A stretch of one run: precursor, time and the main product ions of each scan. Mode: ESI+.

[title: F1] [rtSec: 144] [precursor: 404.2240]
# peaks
• 254.1502; 100
• 225.1241; 69
• 320.1613; 58
• 195.1125; 48
• 223.1084; 30
• 322.1385; 16
• 255.1468; 15
• 350.1695; 15
• 321.1598; 12
• 205.0965; 12

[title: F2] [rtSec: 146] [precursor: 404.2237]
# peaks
• 254.1491; 100
• 225.1230; 52
• 320.1589; 52
• 195.1115; 40
• 223.1080; 38
• 255.1511; 23
• 350.1762; 15
• 322.1368; 13
• 226.1193; 10
• 386.1891; 9

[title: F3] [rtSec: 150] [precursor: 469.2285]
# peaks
• 385.1604; 100
• 216.1239; 68
• 176.1076; 37
• 415.1684; 27
• 164.1067; 26
• 243.1331; 26
• 353.1691; 23
• 386.1628; 22
• 198.1125; 21
• 225.1210; 20

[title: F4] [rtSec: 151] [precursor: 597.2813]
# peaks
• 447.1778; 100
• 417.1667; 66
• 477.1899; 62
• 513.2084; 39
• 459.1782; 38
• 507.1943; 32
• 218.1157; 28
• 478.1901; 28
• 418.1672; 25
• 248.1282; 25

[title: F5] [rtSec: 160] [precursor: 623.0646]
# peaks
• 540.0063; 100
• 477.9906; 36
• 558.0187; 34
• 393.9715; 26
• 455.9875; 23
• 475.9932; 22
• 413.9756; 15
• 415.9744; 14
• 331.9538; 12
• 541.0088; 12

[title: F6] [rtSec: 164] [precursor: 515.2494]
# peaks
• 386.1791; 100
• 205.0795; 83
• 294.1188; 81
• 311.1392; 60
• 155.0468; 54
• 95.0642; 48
• 263.0651; 42
• 176.1103; 39
• 477.2108; 36
• 269.0737; 35

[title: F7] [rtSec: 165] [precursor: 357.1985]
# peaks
• 187.1073; 100
• 171.0761; 37
• 155.0813; 27
• 244.1334; 24
• 212.1189; 21
• 225.1199; 16
• 158.0884; 16
• 141.1018; 15
• 143.0817; 13
• 355.1780; 13

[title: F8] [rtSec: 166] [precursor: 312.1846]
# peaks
• 169.0959; 100
• 276.0891; 59
• 141.1032; 49
• 294.1028; 42
• 138.0568; 35
• 295.1417; 34
• 127.0397; 31
• 150.0585; 29
• 133.0340; 29
• 211.1093; 27

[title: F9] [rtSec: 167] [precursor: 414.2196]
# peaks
• 211.1073; 100
• 212.1076; 17
• 396.1864; 10
• 166.0619; 8
• 183.1108; 8
• 141.0627; 7
• 210.1243; 7
• 110.0700; 6
• 187.0692; 6
• 198.1113; 6

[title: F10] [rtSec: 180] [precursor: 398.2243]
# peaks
• 223.1557; 100
• 110.0723; 83
• 178.1342; 62
• 251.1502; 33
• 234.1272; 12
• 306.1502; 9
• 179.1440; 9
• 286.1436; 9
• 309.6651; 9
• 189.0897; 8

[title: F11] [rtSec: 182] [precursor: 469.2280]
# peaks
• 385.1600; 100
• 216.1227; 43
• 415.1697; 26
• 156.0800; 24
• 353.1723; 24
• 243.1294; 23
• 228.1227; 20
• 386.1765; 19
• 397.1657; 19
• 194.1175; 16

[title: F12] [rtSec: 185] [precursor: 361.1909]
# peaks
• 152.0569; 100
• 203.0640; 20
• 153.0405; 20
• 228.0501; 18
• 185.0551; 17
• 135.0283; 16
• 245.0789; 12
• 127.0799; 9
• 262.1113; 8
• 127.0522; 8

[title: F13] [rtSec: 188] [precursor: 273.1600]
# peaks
• 144.0658; 100
• 145.0700; 23
• 116.0723; 22
• 130.0851; 15
• 197.0900; 12
• 128.0667; 11
• 258.9832; 11
• 242.9449; 10
• 181.0978; 10
• 99.0632; 9

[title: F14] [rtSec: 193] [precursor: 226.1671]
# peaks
• 209.1279; 100
• 125.0700; 84
• 154.0744; 36
• 210.1325; 17
• 181.1352; 15
• 126.0738; 15
• 202.9684; 9
• 153.0647; 9
• 112.0748; 8
• 136.1131; 6

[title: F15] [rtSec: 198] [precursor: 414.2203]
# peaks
• 244.1298; 100
• 143.0809; 45
• 301.1495; 42
• 171.0792; 34
• 155.0848; 29
• 147.0765; 28
• 286.1428; 27
• 127.0899; 20
• 189.0859; 19
• 169.0968; 15

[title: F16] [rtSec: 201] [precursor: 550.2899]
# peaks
• 514.2394; 100
• 112.0508; 68
• 209.1289; 66
• 496.2261; 55
• 304.1689; 46
• 515.2430; 38
• 179.1165; 33
• 436.2002; 31
• 207.1137; 29
• 353.1929; 23

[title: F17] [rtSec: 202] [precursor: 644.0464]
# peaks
• 112.0515; 100
• 226.0832; 19
• 324.0588; 16
• 152.0584; 12
• 575.2719; 10
• 235.0013; 9
• 559.0025; 8
• 414.1887; 8
• 322.1535; 7
• 232.1232; 7

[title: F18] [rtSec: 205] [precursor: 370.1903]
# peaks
• 181.0995; 100
• 209.0889; 98
• 340.1612; 73
• 350.1450; 58
• 151.0860; 51
• 211.1152; 49
• 210.1024; 44
• 227.1018; 44
• 324.1673; 38
• 352.1579; 38

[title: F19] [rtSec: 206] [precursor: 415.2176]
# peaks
• 244.1302; 100
• 175.1173; 84
• 286.1350; 73
• 189.0880; 72
• 211.1092; 62
• 116.0711; 57
• 167.0789; 55
• 195.0749; 53
• 169.0984; 48
• 112.0836; 46

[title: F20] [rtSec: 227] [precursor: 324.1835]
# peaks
• 211.1074; 100
• 183.1132; 34
• 127.0890; 28
• 112.0520; 25
• 212.1080; 23
• 129.1038; 21
• 165.1000; 20
• 279.1490; 16
• 110.0709; 12
• 186.1267; 10

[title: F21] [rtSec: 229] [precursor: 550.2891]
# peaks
• 514.2412; 100
• 209.1277; 74
• 304.1652; 44
• 496.2279; 36
• 532.2521; 34
• 515.2452; 30
• 436.2091; 24
• 207.1109; 18
• 179.1171; 18
• 533.2547; 15

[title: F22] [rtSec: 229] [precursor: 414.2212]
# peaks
• 189.0881; 100
• 286.1391; 81
• 211.1094; 24
• 127.0866; 16
• 155.0840; 15
• 190.0939; 13
• 294.0097; 12
• 287.1329; 11
• 175.1222; 11
• 198.1266; 10

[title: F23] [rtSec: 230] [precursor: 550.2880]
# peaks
• 514.2400; 100
• 209.1298; 66
• 304.1662; 54
• 496.2304; 52
• 532.2472; 43
• 436.2081; 37
• 179.1156; 27
• 207.1122; 27
• 515.2423; 26
• 238.1555; 20

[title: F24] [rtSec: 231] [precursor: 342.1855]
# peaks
• 245.1132; 100
• 340.1618; 32
• 155.0779; 30
• 110.0739; 26
• 246.1133; 22
• 181.0938; 20
• 211.0761; 17
• 182.0936; 14
• 228.1167; 13
• 139.0468; 13

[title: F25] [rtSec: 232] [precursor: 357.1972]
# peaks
• 187.1086; 100
• 244.1313; 80
• 171.0762; 35
• 155.0828; 26
• 143.0826; 23
• 286.1508; 21
• 116.0732; 20
• 188.1133; 14
• 274.1472; 13
• 194.1198; 13

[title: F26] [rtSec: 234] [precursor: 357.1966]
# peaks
• 187.1074; 100
• 171.0756; 19
• 244.1274; 16
• 127.0841; 14
• 155.0840; 13
• 143.0797; 12
• 188.1080; 11
• 286.1450; 10
• 209.0929; 8
• 110.0719; 8

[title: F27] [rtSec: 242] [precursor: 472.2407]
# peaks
• 343.1725; 100
• 268.1374; 81
• 187.0708; 74
• 251.1144; 72
• 344.1649; 63
• 205.0811; 55
• 226.1159; 43
• 209.0919; 41
• 240.1461; 41
• 115.0879; 38

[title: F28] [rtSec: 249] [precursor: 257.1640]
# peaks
• 128.0700; 100
• 167.0846; 26
• 129.0770; 24
• 100.0740; 20
• 212.1279; 12
• 142.0910; 10
• 149.0690; 9
• 157.0909; 9
• 207.1125; 9
• 211.1395; 9

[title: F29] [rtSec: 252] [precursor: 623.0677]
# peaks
• 540.0056; 100
• 477.9885; 45
• 558.0150; 30
• 393.9703; 26
• 475.9935; 22
• 455.9854; 21
• 413.9757; 17
• 415.9716; 17
• 331.9521; 13
• 541.0063; 13

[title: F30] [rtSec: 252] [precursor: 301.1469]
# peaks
• 110.0691; 100
• 228.1140; 53
• 136.0766; 41
• 273.1360; 33
• 166.0606; 20
• 121.0616; 14
• 284.1051; 13
• 177.0735; 12
• 119.0475; 11
• 256.1071; 10

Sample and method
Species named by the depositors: Colostethus panamansis
Acquired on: maXis
Sample: setting: ventral skin; medium: R2A broth; extract: ethyl acetate
Project: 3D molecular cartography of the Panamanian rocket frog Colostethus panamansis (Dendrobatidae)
